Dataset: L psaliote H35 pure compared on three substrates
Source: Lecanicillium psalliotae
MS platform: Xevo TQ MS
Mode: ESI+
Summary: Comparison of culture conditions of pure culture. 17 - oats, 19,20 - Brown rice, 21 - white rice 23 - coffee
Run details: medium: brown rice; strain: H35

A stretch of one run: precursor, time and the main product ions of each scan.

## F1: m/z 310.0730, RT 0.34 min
mz,intensity
136.0622,999
137.0641,82
162.0795,43
180.0885,830
181.0909,77

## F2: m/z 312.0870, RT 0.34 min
mz,intensity
136.0626,110
137.0635,72
162.0772,72
163.0644,24
180.0885,999
181.0904,95
274.9908,20

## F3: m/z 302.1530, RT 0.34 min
mz,intensity
102.0923,165
114.9485,37
132.9581,44
163.9788,57
177.9589,34
189.9775,91
190.9766,36
191.9744,889
192.9809,69
194.9753,37
209.9842,170
217.9763,73
217.9919,94
218.9639,69
219.9696,999
220.0002,65
220.9727,96
261.0109,55
261.9789,59
262.0040,50
262.9913,31
263.9580,374

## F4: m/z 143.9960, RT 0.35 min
mz,intensity
82.0526,143
84.0486,175
89.0411,382
98.0620,999
100.0663,143
102.9562,139
103.9533,76
107.0440,115
108.9284,57
111.0497,99
116.0155,82
116.0510,758
117.0202,62
117.0341,243
117.0709,210
118.0644,124
119.0235,41
119.0527,178
126.9891,137
127.0512,166

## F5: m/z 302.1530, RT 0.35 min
mz,intensity
102.0907,80
123.1183,51
158.9752,51
162.0587,95
189.9762,85
191.9747,684
192.9768,92
209.9869,76
216.0005,72
217.9705,76
217.9931,98
219.9696,999
220.0080,69
220.9753,116
259.0227,57
259.9844,59
259.9970,49
260.9926,77
261.0099,57
261.9601,49
261.9865,58
263.9600,386

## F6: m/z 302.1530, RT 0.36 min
mz,intensity
102.0926,79
123.1206,58
191.9746,879
209.9779,78
212.9886,99
213.9866,111
217.9886,230
218.9942,72
219.9684,999
220.0012,74
220.9774,75
231.9819,117
259.9820,58
259.9959,107
260.9878,66
261.0052,78
261.9768,176
262.0042,59
263.0002,62
263.9597,331
265.9001,71
268.9774,81

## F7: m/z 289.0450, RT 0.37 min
mz,intensity
88.0256,648
97.0258,405
102.0905,540
104.0741,459
107.0865,405
173.8698,688
184.9814,503
186.9695,670
191.8681,428
196.0771,589
197.0342,823
203.9785,774
217.9678,999
242.9954,630
244.9982,428
247.1904,441
248.9738,540
249.0054,530
251.0366,657
259.0900,491
264.0582,603
281.0905,423

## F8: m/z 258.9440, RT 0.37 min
mz,intensity
98.9789,509
114.9483,999
124.9667,485
134.9537,473
143.0113,544
145.9884,568
166.9844,509
170.9961,810
173.9665,532
178.9761,692
179.9507,940
180.9881,599
180.9983,537
190.9651,586
198.8447,686
211.0014,689
217.9593,947
217.9740,519
217.9894,728
220.9869,542
242.1613,491
244.1402,674

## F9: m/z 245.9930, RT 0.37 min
mz,intensity
84.0462,169
105.0735,127
111.0457,260
114.9505,281
159.9684,190
160.9730,131
160.9880,192
165.9856,137
166.9806,999
168.0658,203
184.9813,371
184.9916,429
189.0309,150
196.9616,192
205.9896,198
206.0456,222
207.9931,193
208.0095,356
208.9918,197
212.0552,169
230.0584,213
232.0643,167

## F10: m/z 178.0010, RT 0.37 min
mz,intensity
95.9720,654
96.9601,272
98.9639,907
99.9302,133
121.0551,182
132.0444,241
135.0664,242
136.0413,260
136.0691,136
137.9671,314
137.9887,406
138.9914,185
139.9561,141
139.9669,312
139.9896,427
141.0035,275
150.0365,163
150.0558,999
160.0405,669
162.0809,762
163.0519,162
164.0347,245

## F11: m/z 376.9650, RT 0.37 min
mz,intensity
159.0759,220
166.0541,400
198.0395,215
216.9866,235
227.9980,246
231.0038,254
235.9603,241
242.9963,354
243.9973,276
275.0058,258
276.0015,239
293.2271,224
298.9659,393
317.9785,290
318.0052,404
318.9955,308
330.0020,302
333.0124,411
335.1680,999
336.1774,327
336.9839,402
337.1829,490

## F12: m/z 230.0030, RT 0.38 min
mz,intensity
97.9714,335
106.9937,257
114.9434,280
117.0108,306
124.0251,347
126.9434,335
133.0463,266
146.9731,576
153.0725,304
166.0482,999
167.0573,263
168.0608,753
171.0852,419
187.9777,321
188.9857,689
189.9955,353
191.9352,527
192.9850,604
197.0124,298
201.0373,321
213.0883,326
215.0567,387

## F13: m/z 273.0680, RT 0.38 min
mz,intensity
132.9632,328
177.9722,389
182.0825,343
183.0129,311
191.0320,678
193.9284,560
193.9696,316
194.9734,999
195.0822,540
210.9917,337
212.9828,361
215.9796,292
219.0656,370
226.0072,418
230.9861,349
232.9774,343
234.9929,556
235.9277,328
235.9638,323
236.0038,637
254.9946,348
261.0075,503

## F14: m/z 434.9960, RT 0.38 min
mz,intensity
183.9818,145
211.9744,265
229.9890,413
247.9975,184
272.0005,217
294.0356,124
305.0218,190
306.1206,135
308.0172,163
321.0150,695
347.0079,301
349.0143,256
361.0049,171
361.0271,126
362.0174,140
375.9896,192
376.0121,553
377.0047,999
377.0403,133
379.0123,153
393.2962,284
397.2915,196

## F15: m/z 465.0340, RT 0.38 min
mz,intensity
199.9792,155
210.9651,145
249.0319,285
321.0091,392
321.0218,231
333.0214,165
335.0303,458
335.0485,159
344.0215,157
347.0383,256
349.0182,737
349.0500,413
350.0143,213
375.0360,296
376.0484,270
389.0312,375
391.0284,627
392.0250,223
393.0422,257
400.0170,223
405.0378,999
406.0453,175

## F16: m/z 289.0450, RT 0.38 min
mz,intensity
146.9721,499
174.9320,386
175.9772,543
176.9911,418
182.9917,386
202.0496,440
215.8532,427
217.8586,728
242.0189,427
242.9923,535
245.0820,400
247.0792,454
247.9622,426
248.9737,357
249.0349,391
249.1985,445
250.9682,395
256.0035,808
257.0300,714
257.0890,535
269.9841,368
275.0508,999

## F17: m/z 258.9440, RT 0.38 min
mz,intensity
81.0347,452
114.9434,395
132.9540,536
154.0468,293
173.9651,422
175.9863,346
176.0513,353
177.9627,790
180.9514,357
192.9839,296
193.0270,414
193.9322,452
201.0311,312
210.9925,793
217.0012,350
217.9756,346
218.9910,548
219.0043,730
219.0234,400
220.9974,581
230.9986,315
244.1340,999

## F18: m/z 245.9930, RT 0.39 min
mz,intensity
84.0462,316
88.9682,219
115.9504,251
121.0934,279
132.9561,560
140.9944,276
141.0206,259
159.9693,293
163.9551,319
166.9819,999
174.9725,424
184.9917,471
206.0361,296
207.0181,382
208.0121,946
217.0120,370
220.0635,259
226.9763,245
229.0906,453
229.1684,291
230.0695,424
231.1026,467

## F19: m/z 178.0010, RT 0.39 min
mz,intensity
92.9739,115
95.9736,561
96.9575,253
96.9656,115
98.9619,573
107.0359,193
120.0400,133
127.0112,113
132.0461,359
135.0381,224
139.9589,113
139.9852,346
140.0320,124
149.0247,282
150.0539,989
151.0510,106
160.0370,999
162.0505,200
162.0793,490
163.0354,195
163.0537,298
164.0334,145

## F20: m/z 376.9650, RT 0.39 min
mz,intensity
139.9708,355
149.0234,289
159.1179,315
176.0134,325
184.9897,265
186.9626,237
216.9764,248
225.9917,323
235.9636,240
246.0077,368
249.0333,364
260.8796,411
276.9952,261
293.2294,529
300.0678,424
319.0049,315
319.9897,270
321.0266,261
335.0370,229
335.1721,999
337.1740,436
348.9972,298

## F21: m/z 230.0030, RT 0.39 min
mz,intensity
86.9797,319
97.0506,881
128.9648,313
130.9453,281
133.9447,319
145.0046,235
146.9773,705
148.9876,305
154.9917,216
157.9726,216
159.0659,227
166.0465,233
168.0621,257
169.0583,342
171.0798,240
188.9837,608
191.0267,421
192.9748,408
193.0269,340
201.0455,999
213.0941,243
214.1495,232

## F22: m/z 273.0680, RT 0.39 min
mz,intensity
160.9709,690
162.0542,421
183.0185,277
184.8561,319
191.0325,999
192.9839,286
193.9620,288
193.9751,323
194.9755,566
209.9803,361
211.9940,274
212.9849,431
215.9740,426
231.0889,316
231.1003,545
234.9948,421
235.9639,333
236.0017,366
243.0470,454
255.1079,362
258.1423,272
261.0071,298

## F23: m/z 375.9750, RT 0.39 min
mz,intensity
114.9455,169
131.9539,223
166.0539,177
167.0589,169
170.9759,162
183.1194,174
249.9733,418
261.0038,464
262.0547,198
265.2050,246
294.2288,182
295.0081,236
301.0634,170
326.9596,180
330.0087,261
334.1559,277
335.0221,570
335.1684,999
336.1660,293
337.1844,259
353.0446,210
357.0773,207

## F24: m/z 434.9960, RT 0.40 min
mz,intensity
211.9777,62
229.9814,53
229.9930,67
277.0333,73
303.0049,73
305.0213,110
320.9993,66
321.0187,512
322.0239,88
331.0041,106
335.0426,62
349.0075,173
349.0219,83
360.0019,56
376.0151,110
377.0078,999
378.0079,187
391.0217,56
393.3079,79
395.0096,61
403.0271,85
405.0369,89

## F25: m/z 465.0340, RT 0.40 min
mz,intensity
275.9362,84
277.0271,173
293.0261,144
319.0377,142
321.0161,580
335.0357,236
336.0353,74
347.0332,221
348.0495,79
349.0117,623
349.0506,557
350.0040,92
367.0305,99
375.0308,324
376.0298,140
377.0078,120
377.0407,238
389.0500,121
391.0110,115
391.0291,228
405.0397,999
406.0461,149

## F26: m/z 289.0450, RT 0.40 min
mz,intensity
84.9654,449
161.0983,490
161.9343,387
179.9877,383
200.9940,630
203.8789,559
206.0561,490
207.0236,469
207.9854,444
212.9835,392
222.8640,465
242.9942,967
243.1513,404
244.9953,367
245.0519,396
247.0079,682
247.0233,541
247.0838,451
248.9581,400
251.0028,432
269.9762,999
270.9699,575

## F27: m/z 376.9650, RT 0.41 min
mz,intensity
169.9713,233
173.9584,205
197.9848,199
201.9556,201
212.9873,270
235.9612,214
240.9974,249
253.8920,222
286.0127,342
293.0032,197
303.0099,272
318.9950,226
319.9939,310
321.0197,887
326.9558,230
335.0291,999
335.1648,830
336.1661,304
337.1779,324
349.0111,288
358.0617,291
363.0422,270

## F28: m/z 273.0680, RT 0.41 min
mz,intensity
183.0185,148
191.0345,999
191.9745,137
191.9850,147
193.9613,227
193.9869,138
194.9745,615
195.9858,519
201.0471,136
209.9758,153
211.0612,148
212.9821,255
213.0003,181
214.0018,297
231.1108,212
232.9707,260
234.0110,221
234.9991,324
235.9666,270
236.0038,409
243.0462,198
255.0035,200

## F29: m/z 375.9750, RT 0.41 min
mz,intensity
131.9501,151
182.0659,310
207.0136,153
216.9823,196
242.0154,166
251.1777,213
259.9961,163
300.0718,160
316.9915,151
317.0214,231
318.9963,146
330.0030,190
332.0100,166
333.1506,295
333.9897,161
334.1706,272
335.0276,476
335.1625,999
336.1703,568
340.9765,184
359.0299,145
361.0171,188

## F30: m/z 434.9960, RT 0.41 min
mz,intensity
183.9788,44
277.0298,38
293.0215,150
303.0096,144
304.0104,59
321.0179,567
322.0244,39
333.0190,38
339.0282,37
347.0340,52
349.0135,192
349.0551,46
359.0042,74
363.0285,41
375.9974,77
376.0140,66
377.0083,999
378.0127,170
391.0249,42
395.0171,173
397.2986,37
405.0529,64

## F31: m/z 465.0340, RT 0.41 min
mz,intensity
249.0340,83
265.0276,78
277.0276,72
292.9815,69
293.0224,106
319.0396,79
321.0155,241
321.0318,191
321.0591,72
331.0382,69
335.0386,245
347.0336,189
349.0132,699
349.0504,305
350.0223,93
367.0259,115
375.0278,235
377.0436,121
391.0219,309
393.0426,78
405.0397,999
406.0401,160

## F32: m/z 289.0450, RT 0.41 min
mz,intensity
111.9646,411
114.9486,442
155.0037,340
157.0999,391
177.9755,394
183.9767,360
196.8355,513
197.0199,625
203.9708,541
216.9845,398
221.0380,435
224.0097,340
242.9962,411
243.0436,370
243.0571,371
246.0410,877
246.9955,384
247.0198,999
248.9658,448
249.0317,360
249.8937,615
258.9915,493

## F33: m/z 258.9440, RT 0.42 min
mz,intensity
102.9449,312
126.9450,365
155.0012,395
163.9529,406
179.9490,399
180.9525,593
183.0309,406
184.0450,374
188.9797,497
195.9812,431
212.0245,508
212.1273,327
212.9814,644
216.9957,307
217.0345,463
217.9792,461
218.9924,999
219.0140,339
219.0231,761
221.0033,662
226.0329,421
241.0357,368

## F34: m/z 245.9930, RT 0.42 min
mz,intensity
98.9732,84
108.9589,113
135.0309,101
159.9680,257
160.9497,116
162.9825,91
166.9789,391
180.9119,106
184.9903,280
186.9685,98
188.9033,186
195.0517,115
200.9761,91
202.0544,135
203.9604,112
206.0168,143
207.9743,126
208.0054,999
208.9781,102
227.0464,147
228.0956,101
229.0897,304

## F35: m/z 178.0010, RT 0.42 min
mz,intensity
95.9737,310
96.9605,229
98.9608,515
122.0731,327
132.0397,265
132.0545,270
136.0118,192
136.0370,263
136.0664,455
137.9616,256
139.9631,270
139.9905,877
150.0582,975
151.0217,213
153.0584,187
153.0766,285
160.0380,496
161.0432,506
162.0480,193
162.0715,999
163.0583,695
163.0835,362

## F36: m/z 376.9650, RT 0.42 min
mz,intensity
129.0557,349
154.0202,636
170.9746,393
173.9610,323
212.9823,449
248.0036,469
261.0114,999
263.0454,396
265.1937,473
274.0257,495
293.0194,349
303.0165,434
307.0337,660
320.0109,384
321.0213,594
335.0385,824
335.1762,568
336.0234,624
336.1716,360
349.0117,373
361.0151,443
361.0545,526

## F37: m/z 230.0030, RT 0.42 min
mz,intensity
97.0476,200
109.0461,126
111.0365,109
128.0674,99
135.0596,130
149.9157,113
161.9680,125
165.0562,96
165.9732,131
166.0468,272
169.0676,174
171.0840,934
179.0035,101
192.0368,206
195.0866,432
201.0430,320
208.0222,103
211.0560,155
212.0916,173
213.0926,999
214.0957,256
215.1042,156

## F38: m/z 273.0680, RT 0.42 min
mz,intensity
113.9475,278
132.9560,374
135.0654,353
153.0767,338
158.9745,379
162.0517,415
175.9995,314
191.0261,293
191.9804,300
193.9621,955
195.9840,818
208.9827,286
218.9936,457
225.9977,288
231.0466,397
231.1020,999
232.9957,493
234.9980,469
235.9684,277
236.0010,929
255.0919,460
257.0039,319

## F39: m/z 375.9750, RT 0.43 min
mz,intensity
86.0992,408
159.1202,450
166.0511,655
182.9632,386
185.9571,366
197.9016,305
211.9080,289
241.9669,321
242.9882,353
256.0558,334
257.9928,520
261.0040,661
265.2036,350
289.0158,343
314.0568,301
319.0348,943
334.0044,586
335.0326,997
335.1608,999
336.0382,379
336.1675,297
337.0162,434

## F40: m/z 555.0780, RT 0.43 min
mz,intensity
335.0332,115
347.0359,59
361.0487,45
363.0362,64
375.0244,76
391.0241,824
392.0292,134
393.0329,74
403.0247,85
405.0397,214
406.0402,73
409.0324,118
417.0433,86
418.0421,58
419.0574,57
429.0401,95
477.0617,999
478.0656,291
479.0636,78
495.0681,200
519.0718,96
537.0858,87

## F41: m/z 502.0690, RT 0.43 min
mz,intensity
128.9610,71
144.9599,70
170.9732,67
173.9607,292
174.9682,295
182.9746,87
186.9677,88
188.9837,171
189.0766,61
200.9853,135
212.9839,66
218.9932,74
242.9940,121
259.9982,330
261.0059,999
262.0081,147
263.0038,117
277.9715,88
279.0162,182
302.0078,86
303.0169,86
321.0303,59

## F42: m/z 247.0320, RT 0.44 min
mz,intensity
109.9651,300
140.0285,314
158.0424,177
163.9984,214
166.9786,999
180.0381,171
182.9726,274
186.9806,178
191.0224,190
206.0406,182
206.9866,218
208.0061,366
209.0078,188
209.9950,219
219.0237,158
220.0616,154
228.0820,216
229.0828,309
229.0948,378
229.1273,355
230.0543,176
235.0596,171

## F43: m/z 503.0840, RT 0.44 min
mz,intensity
114.9485,128
132.9587,174
170.9743,78
173.9604,295
174.9695,328
188.9838,175
189.0746,66
194.9678,59
200.9816,122
212.9871,99
218.9962,93
242.9944,156
259.9998,133
261.0070,999
262.0064,106
263.0085,160
279.0175,162
281.0204,116
302.0013,63
302.0168,59
303.0172,176
448.0645,57

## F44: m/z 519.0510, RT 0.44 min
mz,intensity
225.9611,79
308.9615,63
325.0201,73
376.9965,62
391.0180,62
391.0335,72
415.0667,52
416.4289,51
419.0528,48
429.0418,56
433.0754,80
443.0481,124
454.0555,113
458.0277,57
460.0486,51
475.0563,50
477.0601,999
478.0652,267
479.0735,57
480.0801,51
489.0641,342
490.0608,160

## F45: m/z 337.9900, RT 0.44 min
mz,intensity
141.9913,171
182.9711,187
189.0754,378
207.9790,180
216.9815,400
234.9908,194
252.0326,210
259.9963,170
261.0076,404
274.9879,785
278.0103,392
280.0335,190
296.9868,170
297.0273,170
297.1076,174
298.0369,999
299.0129,165
299.0423,230
301.0804,229
302.0052,201
320.0183,170
321.0193,370

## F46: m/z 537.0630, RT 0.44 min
mz,intensity
321.0208,164
390.0727,90
391.0220,164
402.0810,93
409.0255,94
418.0724,394
436.0678,106
446.0658,220
464.0607,177
466.0701,102
474.0617,999
475.0678,223
477.0561,129
490.0585,233
492.0607,451
493.0622,92
495.0633,129
510.0583,104
519.0676,110
520.0490,992
521.0508,271
522.0462,84

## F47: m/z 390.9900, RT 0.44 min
mz,intensity
113.9618,576
141.9951,576
161.9736,846
166.9514,551
169.9884,989
177.9599,463
201.9585,479
202.0014,497
217.9946,653
221.0353,999
265.0243,731
283.0374,460
304.0370,548
319.0160,508
321.0151,875
326.0645,542
335.0263,469
344.0341,565
351.0159,478
358.9980,521
372.0655,766
372.0826,526

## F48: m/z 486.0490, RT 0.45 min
mz,intensity
113.9615,69
131.9770,59
155.0039,123
157.0043,141
161.9680,500
162.9728,87
167.9775,46
169.9890,282
187.9794,60
216.9938,102
217.9930,999
218.9796,63
218.9952,159
219.9912,368
221.9885,63
223.9902,58
260.9983,58
263.0063,76
277.9718,80
363.0231,54
366.0219,41
468.0629,68

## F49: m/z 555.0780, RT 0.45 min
mz,intensity
268.0133,125
279.0983,114
317.9774,138
332.1351,101
335.0331,107
391.0234,635
392.0263,205
403.0492,108
405.0363,310
409.0465,115
418.0482,104
433.0341,240
447.0535,142
474.0652,141
475.0699,109
477.0600,999
494.0515,220
494.0779,144
495.0684,381
519.0629,175
520.0497,169
538.0629,172

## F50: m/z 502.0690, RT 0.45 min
mz,intensity
132.9576,120
144.9581,177
170.9718,221
174.9687,270
186.9715,136
188.9897,112
200.9751,132
200.9859,119
233.9771,177
237.9641,222
260.0041,175
261.0086,687
276.0004,195
276.9613,162
277.9754,999
278.9741,300
279.0142,177
288.9941,146
334.0222,116
391.0249,140
404.0493,128
418.0711,172

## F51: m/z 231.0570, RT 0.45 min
mz,intensity
83.0164,97
96.0040,66
131.9798,91
146.9738,139
148.9133,71
150.0774,80
153.0720,76
161.9985,143
164.9871,76
166.0483,999
172.0566,96
188.0405,94
189.9863,115
190.0182,138
192.9881,335
193.9282,180
197.0115,236
201.0392,146
214.0682,372
215.0463,139
215.0832,80
231.0551,427

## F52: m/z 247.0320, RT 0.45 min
mz,intensity
114.9486,112
117.0569,120
138.9816,122
140.9622,152
142.9415,91
146.9756,91
162.0584,96
164.9635,190
165.0116,159
166.9833,589
180.0117,118
184.9896,326
204.0226,177
206.0484,110
207.0695,95
208.0076,999
208.9874,108
209.0047,255
209.0176,135
210.9935,96
221.0432,102
229.0906,415

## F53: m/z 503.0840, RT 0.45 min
mz,intensity
108.0927,352
176.9588,408
215.9807,536
217.9933,716
237.9646,919
242.9977,435
261.0021,875
261.0219,579
262.0090,355
277.9766,999
278.9800,498
279.0132,599
279.9669,762
280.9806,351
297.0094,384
339.9983,352
349.0210,406
362.9801,358
415.0418,444
443.0587,504
457.0488,415
461.0643,547

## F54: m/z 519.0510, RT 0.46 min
mz,intensity
144.0582,153
145.0626,154
250.9716,228
255.0138,145
291.9502,147
298.9934,161
300.0219,188
330.9720,144
335.9644,140
349.0181,174
368.4119,151
387.0652,281
390.0221,150
391.0134,153
443.0651,156
444.9781,175
461.0652,221
461.9296,154
471.0624,142
477.0497,168
489.0666,999
490.0608,195

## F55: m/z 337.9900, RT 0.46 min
mz,intensity
157.9922,206
162.0569,130
182.9738,295
188.9846,165
210.9679,218
215.0636,196
216.9774,240
216.9875,147
222.9877,143
229.9861,205
234.9911,164
249.0739,139
252.0331,363
274.9907,343
277.9748,179
280.0250,420
295.0762,132
296.0249,130
296.0439,300
298.0359,999
299.0396,243
301.0714,129

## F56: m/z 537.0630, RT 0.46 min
mz,intensity
334.0432,65
388.0604,71
391.0272,105
402.0751,90
418.0709,230
430.0656,156
431.0796,75
446.0572,209
446.0776,84
464.0587,256
474.0615,644
475.0673,327
490.0673,198
491.0731,91
492.0587,390
493.0570,138
494.0670,240
494.0852,70
510.0627,111
520.0475,999
521.0491,314
522.0513,151

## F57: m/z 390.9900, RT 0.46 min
mz,intensity
113.9640,680
126.9495,200
131.9503,218
131.9714,404
155.0020,395
161.9688,450
169.9945,742
170.9924,206
173.9628,223
192.0371,221
201.9541,539
217.9946,999
221.0355,818
221.0441,319
311.1738,208
321.0192,328
326.0822,579
327.0814,230
347.0431,219
348.0839,212
372.0781,350
372.8977,448

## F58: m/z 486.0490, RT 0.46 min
mz,intensity
113.9648,325
131.9689,92
155.0028,128
157.0038,205
161.9678,425
169.9897,501
217.9931,999
218.9956,131
219.9942,476
220.9931,94
221.9889,159
238.9773,55
261.9768,163
277.9701,128
278.0248,91
306.9374,51
311.1802,55
325.0428,61
370.0385,52
399.9857,114
405.0401,51
425.0367,54

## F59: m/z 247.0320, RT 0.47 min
mz,intensity
109.0484,137
117.0592,215
132.9613,157
143.9516,162
145.9751,142
161.0529,168
163.9929,208
166.9803,501
167.9793,331
184.9876,252
188.0344,170
205.9880,184
206.0082,164
206.0384,344
206.0500,223
207.0009,141
207.0325,214
208.0070,999
208.9982,435
229.0921,757
230.0667,164
232.0522,224

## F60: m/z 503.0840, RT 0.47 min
mz,intensity
113.9640,318
155.0026,227
161.9641,311
169.9855,257
169.9976,320
183.9594,238
217.9915,999
237.9684,478
260.9992,281
261.0108,234
261.9821,279
277.9603,275
277.9738,916
278.8979,207
278.9846,442
279.9786,561
299.0092,363
311.0176,291
418.0617,296
430.0776,214
442.9661,258
489.0639,382

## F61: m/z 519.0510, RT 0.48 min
mz,intensity
109.1385,326
205.9943,469
217.9863,417
221.0360,707
250.9795,462
261.9874,311
277.9726,329
277.9868,475
278.0054,563
286.9877,332
287.9945,399
297.0130,358
298.9884,999
315.9293,299
323.0013,308
387.0634,411
418.0673,424
418.8778,301
433.0619,387
458.0322,338
474.0579,301
489.0569,940

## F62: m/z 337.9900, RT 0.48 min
mz,intensity
141.9939,131
157.9875,95
182.9719,194
188.9870,132
210.9674,84
216.9799,291
217.9878,130
228.9763,180
236.0151,74
250.0292,130
252.0290,386
252.0395,136
274.9878,386
277.9739,115
280.0234,185
293.0286,84
295.0768,98
296.0382,246
298.0362,999
299.0299,206
301.0754,121
321.0232,129

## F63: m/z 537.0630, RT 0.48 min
mz,intensity
377.0059,55
390.0715,70
391.0159,77
402.0775,51
418.0569,119
418.0748,103
430.0755,173
436.0650,72
446.0626,289
464.0582,117
466.0817,75
473.0748,64
474.0626,572
475.0661,232
476.0696,63
492.0625,241
493.0628,63
494.0708,185
510.0657,57
520.0480,999
521.0504,216
522.0685,59
